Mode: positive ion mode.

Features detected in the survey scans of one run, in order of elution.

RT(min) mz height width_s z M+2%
6.55 110.522 5.1e0 3 - -
6.56 145.935 1.2e1 4 - -
6.57 201.013 2.2e1 6 - -
6.59 169.984 1.5e1 8 - -
6.60 157.001 6.1e0 5 - -
6.61 102.095 2.6e1 10 - -
6.61 115.968 1.4e1 4 - -
6.61 171.996 1.1e1 6 - -
6.62 126.964 6.1e0 4 - -
6.62 1463.703 5.1e0 5 - -
6.63 182.989 2.2e1 5 - -
6.64 142.966 1.1e1 8 - -
6.65 128.955 4.6e1 8 - -
6.66 186.962 3.9e1 9 - -
6.66 169.982 1.5e1 5 - -
6.66 102.012 9.5e0 8 - -
6.70 159.971 1.6e1 5 - -
6.71 113.020 6.1e0 6 - -
6.72 115.968 1.6e1 4 - -
6.75 140.963 5.1e0 8 - -
6.76 158.008 2.0e1 14 - -
6.77 111.986 1.8e1 5 - -
6.79 128.955 4.1e1 10 - -
6.79 111.522 1.2e1 13 - -
6.81 159.970 1.2e1 3 - -
6.82 110.020 2.7e1 15 - -
6.83 112.517 8.1e0 4 - -
6.85 169.982 1.4e1 7 - -
6.86 114.972 1.2e1 6 - -
6.86 130.009 1.1e1 3 - -
6.88 107.071 7.1e0 4 - -
6.88 103.097 5.1e0 6 - -
6.88 156.976 9.1e0 3 - -
6.88 144.984 5.7e0 4 - -
6.91 201.019 2.0e1 6 - -
6.91 113.021 8.1e0 5 - -
6.93 155.000 3.8e1 12 - -
6.93 100.508 2.5e1 11 - -
6.93 102.092 2.1e1 14 - -
6.93 112.959 9.4e0 14 - -
6.94 186.966 4.3e1 7 - -
6.94 117.937 8.1e0 6 - -
6.96 201.013 3.1e1 12 - -
6.96 182.984 2.6e1 6 - -
6.96 112.963 1.3e1 4 - -
6.96 149.959 1.2e1 13 - -
6.96 100.015 8.1e0 2 - -
6.96 113.017 5.9e0 4 - -
6.98 130.970 5.0e1 57 - -
6.99 169.979 1.7e1 4 - -
6.99 112.524 7.1e0 4 - -
7.01 201.016 2.7e1 4 - -
7.01 111.983 1.8e1 3 - -
7.01 139.989 1.4e1 9 - -
7.01 114.971 1.1e1 8 - -
7.03 102.015 1.1e1 4 - -
7.04 182.992 1.6e1 4 - -
7.05 115.965 2.0e1 13 - -
7.05 169.978 1.4e1 8 - -
7.05 126.963 7.1e0 3 - -
7.06 186.961 3.8e1 13 - -
7.08 112.018 2.8e1 10 - -
7.08 158.006 2.5e1 10 - -
7.09 182.985 2.6e1 6 - -
7.10 528.169 3.6e1 4 - -
7.11 353.214 6.1e0 6 - -
7.13 140.966 6.7e0 4 - -
7.14 365.139 3.6e1 3 - -
7.14 133.101 1.6e1 3 - -
7.15 301.082 1.5e1 4 - -
7.15 112.956 8.1e0 5 - -
7.15 159.975 1.2e1 5 - -
7.16 149.955 6.1e0 5 - -
7.17 497.150 2.0e1 4 - -
7.18 155.004 3.3e1 5 - -
7.18 177.134 2.0e1 4 - -
7.18 163.042 1.4e1 3 - -
7.18 139.968 1.4e1 5 - -
7.19 374.296 3.7e1 8 - -
7.19 307.093 3.4e1 5 - -
7.19 505.369 1.7e1 4 - -
7.19 708.370 1.4e1 5 - -
7.19 143.964 1.2e1 6 - -
7.19 487.345 1.0e1 3 - -
7.20 360.286 4.4e1 5 - -
7.20 112.963 1.2e1 8 - -
7.20 100.011 5.1e0 3 - -
7.20 557.164 2.3e1 2 - -
7.23 111.985 1.9e1 4 - -
7.25 184.985 1.0e1 3 - -
7.26 154.999 3.4e1 4 - -
7.26 102.029 7.1e0 4 - -
7.26 103.094 5.1e0 6 - -
7.28 112.015 3.4e1 10 - -
7.28 102.092 2.1e1 4 - -
7.29 102.013 1.5e1 2 - -
7.29 113.016 6.4e0 4 - -
7.30 156.966 8.1e0 5 - -
7.31 201.013 2.6e1 8 - -
7.32 130.969 4.9e1 39 - -
7.32 115.969 2.0e1 7 - -
7.32 100.013 6.1e0 2 - -
7.33 130.007 1.2e1 5 - -
7.33 258.891 9.0e0 4 - -
7.35 142.964 1.1e1 4 - -
7.36 112.019 3.5e1 9 - -
7.36 112.964 1.8e1 7 - -
7.37 111.986 2.4e1 6 - -
7.37 111.525 8.1e0 8 - -
7.37 128.955 4.7e1 7 - -
7.37 102.096 2.0e1 4 - -
7.38 112.517 7.1e0 6 - -
7.39 155.004 3.5e1 8 - -
7.40 110.525 8.1e0 5 - -
7.41 158.004 2.0e1 5 - -
7.41 156.969 1.3e1 6 - -
7.42 171.993 1.2e1 4 - -
7.44 186.961 3.8e1 15 - -
7.44 144.975 7.1e0 4 - -
7.45 258.886 8.1e0 5 - -
7.45 140.963 7.1e0 4 - -
7.46 169.983 1.6e1 10 - -
7.48 165.128 1.8e1 3 - -
7.48 182.983 2.8e1 3 - -
7.48 111.518 1.0e1 6 - -
7.48 126.970 7.1e0 6 - -
7.48 110.519 5.1e0 4 - -
7.49 128.953 4.3e1 14 - -
7.50 112.018 3.7e1 16 - -
7.50 155.976 7.1e0 4 - -
7.51 114.975 1.1e1 10 - -
7.52 159.970 1.9e1 5 - -
7.54 366.156 4.7e1 3 - -
7.54 128.956 4.4e1 7 - -
7.54 147.123 2.7e1 3 - -
7.54 111.985 1.9e1 9 - -
7.54 167.142 8.1e0 6 - -
7.55 147.115 2.6e1 5 - -
7.55 182.987 2.5e1 12 - -
7.56 165.131 3.9e1 6 - -
7.56 155.002 3.3e1 14 - -
7.56 323.092 2.5e1 6 - -
7.58 201.011 2.0e1 7 - -
7.59 143.964 1.3e1 6 - -
7.59 100.016 5.1e0 3 - -
7.59 348.279 1.8e1 4 - -
7.59 130.010 1.2e1 11 - -
7.59 113.016 7.1e0 10 - -
7.60 113.965 5.0e1 4 - -
7.60 112.960 1.4e1 7 - -
7.61 186.962 3.1e1 4 - -
7.61 449.280 8.1e0 4 - -
7.62 386.169 1.4e1 3 - -
7.63 267.075 3.6e1 5 - -
7.63 719.423 3.4e1 3 - -
7.63 177.131 3.1e1 6 1 -
7.63 167.147 1.7e1 4 - -
7.63 388.177 1.3e1 5 - -
7.63 171.104 1.3e1 4 - -
7.63 105.070 1.2e1 3 - -
7.64 601.339 2.9e1 3 - -
7.64 685.466 2.3e1 4 - -
7.64 367.160 2.2e1 5 - -
7.64 121.105 1.1e1 5 - -
7.64 613.306 7.1e0 4 - -
7.64 868.443 6.8e0 6 - -
7.64 159.121 3.1e1 8 - -
7.65 133.107 1.8e1 3 - -
7.65 155.995 6.1e0 4 - -
7.66 180.149 2.9e1 3 - -
7.68 158.010 1.6e1 5 - -
7.70 309.108 1.3e1 5 - -
7.70 159.969 1.4e1 11 - -
7.71 236.075 6.1e0 4 - -
7.71 236.942 6.1e0 3 - -
7.72 133.103 3.0e1 4 - -
7.72 119.088 2.3e1 9 - -
7.72 137.134 1.7e1 8 - -
7.72 145.940 1.2e1 5 - -
7.74 105.073 1.3e1 7 - -
7.75 182.990 2.4e1 8 - -
7.75 112.516 8.1e0 3 - -
7.76 201.011 2.1e1 5 - -
7.77 156.976 1.2e1 3 - -
7.77 138.989 8.1e0 5 - -
7.78 126.969 7.1e0 5 - -
7.79 208.952 5.4e0 4 - -
7.80 303.896 1.0e1 5 - -
7.81 115.964 1.6e1 6 - -
7.81 125.970 6.1e0 6 - -
7.82 185.988 1.9e1 12 - -
7.84 124.968 5.3e0 4 - -
7.87 112.521 1.2e1 6 - -
7.87 156.008 6.1e0 4 - -
7.88 128.955 4.3e1 17 - -
7.88 111.988 2.1e1 13 - -
7.88 112.960 1.5e1 10 - -
7.88 171.158 7.1e0 6 - -
7.88 113.023 5.1e0 9 - -
7.90 176.975 5.4e0 11 - -
